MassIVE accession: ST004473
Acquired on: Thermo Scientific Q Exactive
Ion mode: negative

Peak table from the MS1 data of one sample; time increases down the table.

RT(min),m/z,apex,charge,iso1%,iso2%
1.97,417.211,2.0e5,-,-,-
1.98,242.911,9.1e5,1,7,21
1.98,250.145,5.4e5,1,15,-
1.99,249.150,7.5e5,1,16,11
1.99,315.137,3.6e5,-,-,-
1.99,506.942,3.0e5,-,-,-
2.00,323.170,2.0e5,1,21,-
2.00,210.041,1.9e5,-,-,-
2.01,253.966,7.8e5,-,-,-
2.01,298.157,6.1e5,-,-,-
2.01,385.131,4.8e5,1,20,-
2.01,504.946,4.2e5,1,17,-
2.01,483.170,3.4e5,-,-,-
2.01,235.098,3.3e5,-,-,-
2.01,263.166,2.7e5,1,23,-
2.01,308.120,2.6e5,-,-,-
2.01,307.159,2.2e5,-,-,-
2.01,316.117,1.9e5,-,-,-
2.01,865.503,7.3e5,1,54,18
2.01,182.010,2.4e5,-,-,-
2.03,228.913,3.1e5,-,-,-
2.03,261.150,1.9e5,-,-,-
2.04,230.013,8.1e5,-,-,-
2.04,221.046,4.2e5,1,12,-
2.06,314.976,1.3e6,-,-,-
2.06,322.178,2.7e5,-,-,-
2.06,277.185,2.5e5,-,-,-
2.06,299.078,1.3e6,-,-,-
2.06,216.034,6.4e5,-,-,-
2.08,223.134,6.2e5,1,15,-
2.08,195.030,5.3e5,1,9,-
2.08,291.615,5.2e5,-,-,-
2.08,207.030,1.8e5,-,-,-
2.08,239.014,5.7e5,-,-,-
2.08,193.087,5.5e5,-,-,-
2.09,292.623,1.3e6,2,34,-
2.09,284.086,2.1e5,-,-,-
2.10,286.623,1.4e6,2,30,-
2.10,397.333,9.5e5,1,27,-
2.10,293.631,9.1e5,2,33,-
2.10,432.222,6.9e5,1,25,-
2.10,551.269,2.8e5,1,32,-
2.10,299.095,2.6e5,-,-,-
2.10,259.970,2.0e5,-,-,-
2.10,300.081,1.9e5,-,-,-
2.10,292.116,1.9e5,-,-,-
2.10,453.395,1.8e5,1,38,-
2.11,285.615,6.5e5,2,32,-
2.11,217.018,2.5e5,-,-,-
2.11,235.061,2.2e5,-,-,-
2.11,207.066,3.8e5,-,-,-
2.12,280.623,5.6e5,2,38,-
2.12,553.284,2.4e5,-,-,-
2.13,193.051,1.3e6,1,11,-
2.13,497.168,1.1e6,-,-,-
2.13,278.607,8.3e5,2,30,-
2.13,411.349,4.6e5,1,26,-
2.13,169.014,4.5e5,-,-,-
2.13,313.275,2.5e5,-,-,-
2.13,280.613,1.9e5,2,45,-
2.14,249.078,7.0e5,-,-,-
2.14,255.590,2.0e5,-,-,-
2.15,179.035,1.2e6,1,12,-
2.16,241.574,3.7e5,-,-,-
2.16,166.059,2.3e5,-,-,-
2.16,257.213,5.2e5,-,-,-
2.16,207.012,2.7e5,-,-,-
2.16,121.066,2.4e5,-,-,-
2.17,498.171,2.9e5,-,-,-
2.17,300.620,2.4e5,-,-,-
2.17,483.152,2.1e5,-,-,-
2.17,474.303,1.8e5,-,-,-
2.18,369.301,1.2e6,-,-,-
2.18,172.025,3.4e5,-,-,-
2.18,450.302,3.2e5,-,-,-
2.18,234.065,3.2e5,-,-,-
2.18,247.073,2.1e5,-,-,-
2.18,269.132,2.1e5,-,-,-
2.18,279.160,2.0e5,-,-,-
2.20,239.129,9.6e5,-,-,-
2.20,163.487,3.9e5,-,-,-
2.20,195.139,2.4e5,-,-,-
2.20,285.244,2.4e5,-,-,-
2.20,465.431,5.1e5,1,30,-
2.20,309.135,2.2e5,-,-,-
2.21,271.228,9.1e5,1,23,-
2.21,414.305,3.9e5,-,-,-
2.21,440.318,3.5e5,-,-,-
2.21,370.305,3.3e5,-,-,-
2.21,793.503,3.3e5,-,-,-
2.21,795.518,2.8e5,-,-,-
2.21,285.135,2.7e5,-,-,-
2.21,411.203,2.1e5,-,-,-
2.21,137.024,9.5e5,-,-,-
2.21,181.087,6.0e5,-,-,-
2.21,426.303,5.2e5,-,-,-
2.21,428.318,3.8e5,-,-,-
2.21,817.503,3.6e5,1,55,-
2.21,291.160,3.2e5,-,-,-
2.22,402.302,1.2e6,1,31,-
2.22,367.358,1.1e6,-,-,-
2.22,353.343,7.1e5,-,-,-
2.22,416.318,6.4e5,-,-,-
2.22,327.465,4.7e5,-,-,-
2.22,473.165,3.8e5,-,-,-
2.22,465.395,3.7e5,-,-,-
2.22,339.217,3.6e5,-,-,-
2.22,400.279,3.2e5,-,-,-
2.22,493.426,2.6e5,-,-,-
2.22,353.198,2.3e5,-,-,-
2.22,535.437,2.1e5,-,-,-
2.22,309.099,2.0e5,-,-,-
2.22,330.243,5.3e5,-,-,-
2.22,455.339,5.3e5,-,-,-
2.22,285.062,5.1e5,-,-,-
2.22,479.411,3.7e5,-,-,-
2.22,409.236,3.7e5,-,-,-
2.22,425.218,2.4e5,-,-,-
2.22,767.488,2.3e5,-,-,-
2.23,325.312,6.4e5,-,-,-
2.23,213.012,2.1e5,-,-,-
2.23,394.333,6.8e5,-,-,-
2.23,368.361,2.9e5,-,-,-
2.23,283.422,2.4e5,-,-,-
2.23,427.198,2.2e5,-,-,-
2.23,295.192,2.2e5,-,-,-
2.23,253.072,2.1e5,-,-,-
2.23,160.914,2.1e5,-,-,-
2.23,525.380,2.0e5,-,-,-
2.24,359.296,1.0e6,1,36,-
2.24,451.379,7.6e5,-,-,-
2.24,423.221,7.2e5,-,-,-
2.24,327.006,6.9e5,-,-,-
2.24,351.327,5.7e5,-,-,-
2.24,437.400,4.1e5,-,-,-
2.24,626.272,3.4e5,-,-,-
2.24,510.425,3.4e5,-,-,-
2.24,439.271,3.3e5,-,-,-
2.24,743.488,3.0e5,-,-,-
2.24,197.082,2.7e5,-,-,-
2.24,354.347,2.6e5,-,-,-
2.24,409.369,2.6e5,-,-,-
2.24,171.012,2.5e5,-,-,-
2.24,225.077,2.3e5,-,-,-
2.24,401.146,2.2e5,-,-,-
2.24,553.447,2.1e5,-,-,-
2.24,371.317,2.1e5,-,-,-
2.24,215.165,1.6e6,-,-,-
2.24,335.296,1.0e6,-,-,-
2.24,295.610,9.9e5,2,34,-
2.24,382.332,9.5e5,1,24,-
2.24,392.317,6.8e5,-,-,-
2.24,273.099,3.8e5,-,-,-
2.24,307.119,3.5e5,-,-,-
2.24,511.365,3.5e5,-,-,-
2.24,495.406,3.3e5,-,-,-
2.24,745.503,3.1e5,-,-,-
2.24,369.228,3.1e5,-,-,-
2.24,415.234,2.8e5,-,-,-
2.24,397.224,2.7e5,-,-,-
2.24,384.247,2.6e5,-,-,-
2.24,499.364,2.6e5,-,-,-
2.24,401.291,2.5e5,-,-,-
2.24,469.343,2.5e5,-,-,-
2.24,360.201,2.4e5,-,-,-
2.24,213.150,2.4e5,-,-,-
2.24,373.151,2.2e5,-,-,-
2.24,471.260,2.2e5,-,-,-
2.24,511.437,2.2e5,-,-,-
2.24,413.146,1.9e5,-,-,-
2.25,333.280,1.6e6,1,30,-
2.25,395.353,1.3e6,-,-,-
2.25,277.145,1.3e6,1,23,-
2.25,469.390,7.7e5,-,-,-
2.25,493.390,6.7e5,1,34,-
2.25,327.455,4.5e5,-,-,-
2.25,659.505,4.3e5,-,-,-
2.25,387.276,3.5e5,-,-,-
2.25,379.322,3.3e5,-,-,-
2.25,295.119,3.3e5,-,-,-
2.25,269.067,3.3e5,-,-,-
2.25,356.253,2.9e5,-,-,-
2.25,511.328,2.8e5,-,-,-
2.25,441.250,2.7e5,-,-,-
2.25,390.250,2.6e5,-,-,-
2.25,567.428,2.5e5,-,-,-
2.25,451.306,2.4e5,-,-,-
2.25,368.317,1.4e6,1,28,-
2.25,423.349,1.3e6,1,28,-
2.25,509.421,9.2e5,-,-,-
2.25,243.197,7.2e5,-,-,-
2.25,325.217,5.8e5,-,-,-
2.25,385.236,5.5e5,-,-,-
2.25,241.145,4.5e5,-,-,-
2.25,459.345,3.8e5,-,-,-
2.25,507.406,3.7e5,-,-,-
2.25,421.333,3.6e5,-,-,-
2.25,343.176,3.2e5,-,-,-
2.25,452.347,3.1e5,-,-,-
2.25,384.284,2.9e5,-,-,-
2.25,565.448,2.5e5,-,-,-
2.26,229.181,1.3e6,-,-,-
2.26,283.443,1.1e6,-,-,-
2.26,633.489,1.1e6,1,49,-
2.26,437.364,1.1e6,1,39,-
2.26,455.375,6.8e5,-,-,-
2.26,281.104,6.3e5,-,-,-
2.26,615.536,5.6e5,-,-,-
2.26,407.316,5.5e5,-,-,-
2.26,635.505,4.2e5,-,-,-
2.26,401.182,3.6e5,-,-,-
2.26,497.421,3.3e5,-,-,-
2.26,455.266,3.0e5,-,-,-
2.26,637.520,2.8e5,-,-,-
2.26,169.087,1.4e6,-,-,-
2.26,609.489,1.3e6,1,39,-
2.26,295.082,5.2e5,-,-,-
2.26,413.218,4.5e5,-,-,-
2.26,263.130,4.0e5,-,-,-
2.26,344.244,3.9e5,-,-,-
2.26,523.364,3.8e5,-,-,-
2.26,482.394,2.0e5,-,-,-
2.27,223.098,9.3e5,-,-,-
2.27,363.210,8.2e5,-,-,-
2.27,320.169,4.6e5,-,-,-
2.27,397.151,4.6e5,-,-,-
2.27,605.458,4.1e5,-,-,-
2.27,539.396,4.0e5,-,-,-
2.27,507.369,4.0e5,-,-,-
2.27,427.161,3.9e5,-,-,-
2.27,152.986,3.4e5,-,-,-
2.27,303.032,1.1e6,-,-,-
2.27,451.343,9.9e5,-,-,-
2.27,399.221,9.8e5,-,-,-
2.27,96.960,8.1e5,-,-,-
2.27,465.359,7.6e5,-,-,-
2.27,551.431,6.5e5,-,-,-
2.27,511.400,6.5e5,-,-,-
2.27,581.552,6.1e5,-,-,-
2.27,73.250,4.7e5,-,-,-
2.27,201.077,4.4e5,-,-,-
2.27,259.232,4.4e5,-,-,-
2.27,268.092,4.3e5,-,-,-
2.27,479.337,2.3e5,-,-,-
2.28,289.121,1.4e6,-,-,-
2.28,613.521,1.4e6,1,46,-
2.28,286.604,8.6e5,-,-,-
2.28,591.536,8.3e5,-,-,-
2.28,593.551,8.0e5,-,-,-
2.28,124.991,7.8e5,-,-,-
2.28,279.379,7.1e5,-,-,-
2.28,367.322,7.0e5,-,-,-
2.28,203.002,6.8e5,-,-,-
2.28,337.275,6.4e5,-,-,-
2.28,483.405,5.1e5,-,-,-
2.28,287.078,5.1e5,-,-,-
2.28,479.374,4.5e5,-,-,-
2.28,359.207,4.4e5,-,-,-
2.28,315.233,3.9e5,-,-,-
2.28,279.057,3.0e5,-,-,-
2.28,303.438,1.0e6,-,-,-
2.28,322.184,8.1e5,-,-,-
2.28,168.067,7.2e5,-,-,-
2.28,656.425,6.7e5,-,-,-
2.28,389.159,6.1e5,-,-,-
2.28,225.113,6.0e5,-,-,-
2.28,509.385,6.0e5,-,-,-
2.28,469.318,4.4e5,-,-,-
2.28,553.375,2.2e5,-,-,-
2.29,156.996,1.6e6,-,-,-
2.29,319.242,1.2e6,-,-,-
2.29,257.067,1.1e6,-,-,-
2.29,446.328,8.4e5,-,-,-
2.29,255.359,8.3e5,-,-,-
2.29,453.359,8.0e5,-,-,-
2.29,439.379,8.0e5,-,-,-
2.29,273.062,7.8e5,-,-,-
2.29,553.520,7.3e5,-,-,-
2.29,481.390,6.5e5,-,-,-
2.29,95.952,6.4e5,-,-,-
2.29,525.416,6.3e5,-,-,-
2.29,215.093,6.1e5,-,-,-
2.29,457.244,3.9e5,-,-,-
2.29,253.145,2.3e5,-,-,-
2.30,377.237,7.3e5,-,-,-
2.30,194.906,6.8e5,-,-,-
2.30,369.119,6.5e5,-,-,-
2.30,379.286,5.9e5,-,-,-
2.30,801.493,5.7e5,-,-,-
2.30,327.426,5.7e5,-,-,-
2.30,135.971,4.9e5,-,-,-
2.30,427.270,4.7e5,-,-,-
2.30,268.998,4.5e5,-,-,-
2.30,457.318,4.2e5,-,-,-
2.30,411.167,2.1e5,-,-,-
2.30,112.972,1.2e6,-,-,-
2.30,515.305,7.3e5,-,-,-
2.30,293.248,5.9e5,-,-,-
2.30,282.899,5.5e5,-,-,-
2.30,297.063,5.0e5,-,-,-
2.31,342.273,1.5e6,-,-,-
2.31,403.197,1.4e6,-,-,-
2.31,439.343,1.2e6,-,-,-
2.31,286.210,1.1e6,-,-,-
2.31,413.328,9.5e5,-,-,-
2.31,421.227,7.1e5,-,-,-
2.31,480.280,6.9e5,-,-,-
2.31,481.353,6.7e5,-,-,-
2.31,331.104,5.6e5,-,-,-
2.31,323.114,5.2e5,-,-,-
2.31,151.040,4.9e5,-,-,-
2.31,495.368,4.4e5,-,-,-
2.31,303.029,5.6e5,-,-,-
2.31,417.177,4.9e5,-,-,-
2.31,295.082,4.7e5,-,-,-
2.31,321.172,3.4e5,-,-,-
2.31,570.546,2.4e5,-,-,-
2.32,309.170,1.5e6,-,-,-
2.32,231.051,1.0e6,-,-,-
2.32,375.221,8.1e5,-,-,-
2.32,345.119,6.5e5,-,-,-
2.32,380.255,5.8e5,-,-,-
2.32,283.629,5.8e5,-,-,-
2.32,325.094,5.2e5,-,-,-
2.32,187.061,4.7e5,-,-,-
2.32,271.083,1.6e6,-,-,-
2.32,327.109,1.4e6,-,-,-
2.32,395.244,1.0e6,-,-,-
2.32,467.338,9.6e5,-,-,-
2.32,339.109,7.7e5,-,-,-
2.32,328.163,7.2e5,-,-,-
2.32,429.177,5.3e5,-,-,-
2.32,523.400,4.9e5,-,-,-
2.32,187.098,4.1e5,-,-,-
2.33,325.275,1.6e6,1,28,-
2.33,254.623,1.1e6,-,-,-
2.33,281.067,7.6e5,-,-,-
2.33,348.203,6.6e5,-,-,-
2.33,376.197,4.2e5,-,-,-
2.33,409.260,4.2e5,-,-,-
2.33,282.404,3.8e5,-,-,-
2.33,253.108,1.4e6,-,-,-
2.33,655.422,1.2e6,-,-,-
2.33,469.354,8.1e5,-,-,-
2.33,287.222,6.4e5,-,-,-
2.33,255.631,5.6e5,-,-,-
2.33,242.076,5.6e5,-,-,-
2.33,355.322,5.5e5,-,-,-
2.33,199.025,5.4e5,-,-,-
2.33,272.169,4.5e5,-,-,-
2.33,351.254,4.4e5,-,-,-
2.33,367.176,4.4e5,-,-,-
2.33,434.240,4.0e5,-,-,-
2.34,337.239,1.2e6,-,-,-
2.34,427.344,1.2e6,-,-,-
2.34,201.150,1.2e6,-,-,-
2.34,441.358,1.0e6,-,-,-
2.34,282.154,9.2e5,-,-,-
2.34,313.093,8.4e5,-,-,-
2.34,453.395,8.0e5,-,-,-
2.34,275.046,7.5e5,-,-,-
2.34,448.137,6.7e5,-,-,-
2.34,453.322,6.7e5,-,-,-
2.34,293.139,6.4e5,-,-,-
2.34,301.239,6.4e5,-,-,-
2.34,467.302,6.2e5,-,-,-
2.34,465.323,5.9e5,-,-,-
2.34,243.051,5.6e5,-,-,-
2.34,344.231,5.5e5,-,-,-
2.34,525.489,5.4e5,-,-,-
2.34,258.154,5.2e5,-,-,-
2.34,280.138,5.1e5,-,-,-
2.34,279.082,1.5e6,-,-,-
2.34,283.451,1.4e6,-,-,-
2.34,423.312,1.2e6,-,-,-
2.34,281.096,1.1e6,-,-,-
2.34,259.155,6.7e5,-,-,-
2.34,353.124,4.8e5,-,-,-
2.34,471.260,4.2e5,-,-,-
2.34,469.244,3.7e5,-,-,-
2.35,351.221,1.3e6,-,-,-
2.35,283.423,1.3e6,-,-,-
2.35,411.312,1.2e6,-,-,-
2.35,341.306,1.0e6,-,-,-
2.35,439.307,9.7e5,-,-,-
2.35,354.273,7.1e5,-,-,-
2.35,497.348,7.0e5,-,-,-
2.35,453.286,6.9e5,-,-,-
2.35,317.250,6.0e5,-,-,-
2.35,437.291,6.0e5,-,-,-
2.35,437.328,5.6e5,-,-,-
2.35,919.563,5.3e5,-,-,-
2.35,891.531,5.2e5,-,-,-
2.35,398.300,4.5e5,-,-,-
2.35,427.307,1.1e6,-,-,-
2.35,341.170,7.8e5,2,48,-
2.35,483.370,6.9e5,-,-,-
2.35,166.051,6.1e5,-,-,-
2.35,314.206,4.9e5,-,-,-
2.35,446.276,4.5e5,-,-,-
